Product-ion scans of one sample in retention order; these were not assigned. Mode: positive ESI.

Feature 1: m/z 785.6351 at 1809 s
417.226[16%],
469.289[38%],
489.911[14%],
513.988[27%],
590.527[42%],
606.378[19%],
623.145[38%],
648.599[17%],
662.070[13%],
675.392[14%],
683.294[100%],
700.421[29%],
708.945[18%],
725.499[31%],
727.244[17%],
727.848[56%],
732.379[20%],
742.057[30%],
743.170[80%],
755.221[14%],
766.758[20%],
768.198[24%]

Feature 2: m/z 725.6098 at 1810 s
333.187[8%],
347.226[6%],
391.326[7%],
431.017[100%],
445.280[24%],
449.315[16%],
459.328[7%],
469.248[5%],
472.190[5%],
473.257[8%],
482.094[7%],
527.431[10%],
575.308[6%],
581.073[5%],
645.313[6%],
647.210[5%],
653.374[7%],
665.396[5%],
683.143[16%],
689.345[7%],
707.334[20%],
708.143[12%]

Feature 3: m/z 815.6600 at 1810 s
249.151[5%],
328.152[9%],
358.323[6%],
359.115[4%],
363.107[15%],
397.286[8%],
412.918[5%],
473.011[6%],
593.061[8%],
639.174[5%],
687.685[4%],
714.081[4%],
730.168[5%],
757.463[100%],
770.647[5%],
771.444[5%],
773.562[44%],
778.820[6%],
779.931[5%],
797.448[13%],
798.144[10%]

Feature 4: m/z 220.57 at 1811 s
138.008[7%],
148.132[7%],
150.117[18%],
150.959[14%],
160.091[10%],
161.034[11%],
162.068[24%],
163.091[15%],
164.044[12%],
164.965[15%],
174.955[11%],
176.067[23%],
176.965[35%],
178.141[44%],
178.958[38%],
190.885[17%],
192.106[21%],
193.062[17%],
202.079[73%],
203.093[100%],
204.086[68%],
205.167[10%]

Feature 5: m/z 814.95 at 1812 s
278.087[40%],
329.167[38%],
338.225[43%],
433.219[60%],
436.238[32%],
455.213[28%],
469.031[25%],
479.169[28%],
498.425[30%],
500.296[34%],
505.122[73%],
539.275[24%],
567.474[27%],
628.600[56%],
678.824[25%],
686.334[28%],
688.729[35%],
697.573[25%],
703.977[26%],
770.307[100%],
796.622[41%],
797.132[51%]

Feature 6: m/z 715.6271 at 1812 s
269.080[30%],
359.383[23%],
399.246[25%],
400.052[28%],
431.292[29%],
447.259[19%],
522.940[23%],
525.234[22%],
569.202[71%],
572.508[15%],
579.134[23%],
587.429[16%],
592.408[28%],
595.320[46%],
598.543[33%],
612.762[15%],
641.513[52%],
659.322[20%],
671.469[39%],
679.501[55%],
697.169[100%],
698.235[44%]

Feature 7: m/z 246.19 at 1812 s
162.184[8%],
174.221[10%],
175.111[11%],
186.086[7%],
187.068[14%],
188.094[9%],
190.052[18%],
199.975[23%],
201.128[9%],
202.078[10%],
203.224[20%],
204.131[33%],
205.049[10%],
215.251[13%],
216.022[16%],
217.126[9%],
218.213[50%],
219.167[10%],
228.150[100%],
229.129[37%],
230.241[10%],
231.270[23%]

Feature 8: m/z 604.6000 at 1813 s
331.248[19%],
348.203[21%],
355.010[18%],
415.286[30%],
445.265[12%],
458.401[21%],
469.278[26%],
505.139[13%],
508.123[21%],
524.024[21%],
536.100[24%],
541.946[13%],
542.886[12%],
545.169[21%],
558.334[23%],
559.157[23%],
560.376[21%],
574.537[15%],
575.501[18%],
576.140[15%],
586.309[100%],
587.237[76%]

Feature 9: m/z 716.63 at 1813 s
234.020[15%],
305.962[15%],
391.100[30%],
398.186[20%],
436.086[17%],
442.085[14%],
483.416[34%],
492.182[13%],
514.131[19%],
542.014[14%],
563.114[21%],
590.543[15%],
612.457[19%],
644.594[13%],
656.350[14%],
658.365[18%],
672.313[21%],
673.087[36%],
681.738[17%],
697.901[23%],
698.479[100%],
699.137[42%]

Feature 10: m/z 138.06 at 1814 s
55.995[17%],
68.967[5%],
83.932[11%],
95.019[15%],
95.982[65%],
96.864[100%],
106.115[16%],
107.032[9%],
108.126[7%],
109.976[76%],
110.996[49%],
116.845[14%],
121.006[30%],
123.032[32%],
129.068[20%]

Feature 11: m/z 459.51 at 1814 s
299.288[6%],
309.186[6%],
313.092[10%],
335.166[6%],
369.268[7%],
373.171[6%],
377.353[7%],
391.207[7%],
398.005[8%],
399.391[7%],
400.209[17%],
403.143[14%],
413.020[10%],
414.270[7%],
415.219[27%],
416.300[23%],
417.083[6%],
430.077[13%],
431.188[22%],
432.316[11%],
441.160[100%],
442.231[67%]

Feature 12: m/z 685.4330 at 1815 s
289.138[42%],
310.883[26%],
386.148[31%],
427.184[40%],
523.285[29%],
529.160[35%],
561.228[30%],
584.837[33%],
597.507[37%],
613.402[39%],
616.612[26%],
627.344[48%],
638.965[94%],
639.509[30%],
640.329[54%],
641.388[65%],
649.102[36%],
655.273[29%],
656.472[38%],
666.942[47%],
667.538[100%],
668.222[45%]

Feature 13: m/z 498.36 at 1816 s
273.242[7%],
331.240[4%],
370.264[5%],
424.286[5%],
430.452[10%],
438.354[100%],
439.251[6%],
444.111[5%],
451.190[4%],
452.483[8%],
453.448[11%],
454.382[10%],
455.336[10%],
462.276[9%],
468.189[7%],
471.189[13%],
480.262[61%],
481.247[32%]

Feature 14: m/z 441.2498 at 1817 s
225.042[11%],
254.090[17%],
282.270[11%],
340.317[10%],
373.076[15%],
377.319[10%],
379.401[12%],
380.162[10%],
381.122[15%],
382.160[16%],
387.129[10%],
394.130[12%],
395.051[21%],
396.201[15%],
397.084[60%],
399.133[18%],
399.995[18%],
412.193[13%],
414.165[17%],
421.994[32%],
423.103[100%],
424.130[81%]

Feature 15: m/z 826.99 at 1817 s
273.741[18%],
312.092[40%],
344.063[23%],
374.104[21%],
434.073[27%],
448.250[18%],
487.201[26%],
497.495[34%],
507.164[21%],
520.214[25%],
546.582[20%],
589.508[27%],
601.654[18%],
650.328[17%],
691.484[18%],
723.319[22%],
730.469[20%],
767.292[31%],
780.408[36%],
788.073[25%],
808.486[100%],
818.445[48%]

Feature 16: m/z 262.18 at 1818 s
159.980[6%],
174.184[6%],
176.185[7%],
187.960[5%],
189.160[7%],
190.128[6%],
192.008[5%],
202.044[8%],
203.168[13%],
204.143[9%],
206.180[5%],
215.241[4%],
216.056[16%],
217.067[8%],
218.071[12%],
219.041[13%],
220.092[11%],
230.019[5%],
234.198[22%],
244.070[100%],
245.058[21%],
247.078[10%]

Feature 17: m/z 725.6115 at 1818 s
317.938[19%],
330.179[10%],
352.221[10%],
367.224[12%],
409.372[20%],
431.214[80%],
432.154[100%],
448.491[15%],
450.229[32%],
472.555[14%],
537.184[20%],
553.073[11%],
555.686[12%],
611.169[43%],
663.097[31%],
667.087[10%],
678.358[19%],
680.336[24%],
683.313[12%],
684.369[16%],
708.178[99%],
711.523[14%]

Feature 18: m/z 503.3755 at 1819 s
193.052[29%],
209.105[11%],
361.300[7%],
389.060[7%],
416.294[9%],
429.926[10%],
432.332[7%],
435.265[8%],
441.307[15%],
443.320[8%],
445.020[19%],
457.339[20%],
459.159[17%],
460.298[14%],
461.264[15%],
468.253[8%],
473.449[8%],
475.308[8%],
485.139[62%],
486.264[50%],
487.193[100%],
503.375[16%]

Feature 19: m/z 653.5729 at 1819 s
226.189[32%],
291.334[29%],
307.166[30%],
322.971[26%],
369.087[33%],
389.204[29%],
418.917[29%],
487.938[40%],
507.411[31%],
557.010[39%],
568.170[25%],
573.123[29%],
585.517[37%],
595.453[55%],
607.364[33%],
609.414[31%],
610.568[45%],
616.771[30%],
623.401[41%],
624.325[46%],
635.365[93%],
636.148[100%]

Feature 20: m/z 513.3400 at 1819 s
229.929[9%],
241.135[12%],
322.147[11%],
325.213[11%],
371.457[11%],
383.221[13%],
387.056[9%],
438.680[11%],
441.275[11%],
445.078[22%],
452.422[14%],
454.235[17%],
456.466[13%],
466.868[22%],
469.225[31%],
470.017[15%],
481.149[11%],
483.401[10%],
485.980[13%],
495.158[100%],
495.677[18%],
496.379[68%]

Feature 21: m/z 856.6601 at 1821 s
371.285[36%],
458.857[81%],
492.311[42%],
501.415[78%],
504.916[63%],
518.071[36%],
569.418[95%],
658.310[72%],
669.723[65%],
693.945[67%],
696.167[41%],
706.327[27%],
719.539[23%],
735.577[27%],
756.532[33%],
796.304[100%],
799.069[35%],
810.744[57%],
826.416[63%],
828.112[23%],
828.627[46%],
838.256[55%]

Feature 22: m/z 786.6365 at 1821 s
286.987[17%],
288.003[16%],
339.274[17%],
416.222[15%],
444.974[13%],
461.380[24%],
475.250[13%],
625.382[20%],
629.343[18%],
631.903[17%],
663.308[60%],
668.313[14%],
670.011[30%],
683.944[100%],
700.920[22%],
726.543[29%],
727.424[12%],
728.312[25%],
729.899[17%],
743.983[57%],
744.756[69%],
768.273[67%]

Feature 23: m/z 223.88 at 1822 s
109.984[11%],
120.863[8%],
125.987[10%],
150.936[7%],
152.078[8%],
153.920[9%],
163.159[8%],
164.101[36%],
164.976[31%],
166.190[8%],
177.154[15%],
178.073[14%],
179.112[33%],
180.042[8%],
181.078[17%],
182.122[29%],
182.937[55%],
195.235[18%],
196.009[17%],
204.996[69%],
206.087[100%],
207.084[18%]

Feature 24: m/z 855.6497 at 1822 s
337.072[21%],
367.805[18%],
448.338[33%],
469.344[19%],
491.660[18%],
509.085[52%],
522.404[26%],
533.984[20%],
544.981[34%],
553.983[44%],
567.960[36%],
589.155[21%],
724.148[21%],
727.386[36%],
753.803[27%],
776.578[26%],
787.182[18%],
809.383[90%],
812.178[21%],
819.088[29%],
825.321[68%],
837.650[100%]

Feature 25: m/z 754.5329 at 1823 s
375.223[4%],
512.729[5%],
571.442[24%],
574.295[5%],
622.226[5%],
694.392[5%],
695.302[100%],
695.908[5%],
708.247[5%],
709.335[4%],
724.541[5%],
736.159[6%],
737.243[7%]

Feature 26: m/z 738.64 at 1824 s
347.115[19%],
369.892[17%],
420.233[44%],
426.215[20%],
430.362[18%],
438.323[18%],
441.314[19%],
451.061[19%],
456.257[22%],
533.493[19%],
541.292[33%],
543.216[17%],
560.551[28%],
595.250[18%],
635.215[27%],
636.258[20%],
677.451[18%],
692.155[42%],
695.242[19%],
700.160[20%],
720.421[100%],
721.454[55%]

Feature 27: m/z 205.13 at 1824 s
123.031[8%],
135.049[5%],
147.052[4%],
149.091[8%],
150.030[6%],
159.187[7%],
160.996[4%],
162.043[17%],
163.032[21%],
163.866[100%],
175.072[15%],
176.131[4%],
177.135[45%],
178.011[5%],
187.017[48%],
188.105[46%],
189.934[10%]

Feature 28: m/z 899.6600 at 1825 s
373.239[32%],
388.078[12%],
395.159[17%],
425.207[16%],
427.215[100%],
477.091[31%],
505.297[40%],
551.418[55%],
559.804[40%],
567.527[34%],
583.452[19%],
607.361[26%],
617.181[39%],
704.449[23%],
723.257[13%],
726.678[52%],
783.331[15%],
795.170[32%],
817.950[16%],
835.767[16%],
869.660[33%],
881.779[29%]

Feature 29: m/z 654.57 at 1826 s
260.243[18%],
327.397[13%],
360.311[13%],
382.311[17%],
383.169[29%],
384.414[14%],
386.316[15%],
449.334[13%],
451.512[13%],
469.212[12%],
486.331[23%],
507.207[13%],
554.409[18%],
565.392[27%],
573.373[23%],
581.255[17%],
595.287[19%],
610.615[25%],
611.252[28%],
618.045[28%],
636.247[60%],
637.351[100%]

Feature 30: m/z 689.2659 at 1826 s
323.106[26%],
332.405[31%],
363.250[21%],
456.317[30%],
491.204[55%],
496.182[38%],
579.901[25%],
582.358[21%],
583.408[26%],
591.463[32%],
618.693[59%],
621.566[31%],
630.926[35%],
643.235[25%],
645.982[65%],
646.699[20%],
657.234[21%],
660.145[22%],
662.320[56%],
671.136[33%],
672.217[100%],
673.232[26%]

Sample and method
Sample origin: Ircinia campana
Mass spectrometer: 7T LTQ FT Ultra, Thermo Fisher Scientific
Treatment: inhalant reef water
Material: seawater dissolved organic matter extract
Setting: near-shore hard bottom reef
Method: reverse phase LC, positive ESI, FT-ICR
Data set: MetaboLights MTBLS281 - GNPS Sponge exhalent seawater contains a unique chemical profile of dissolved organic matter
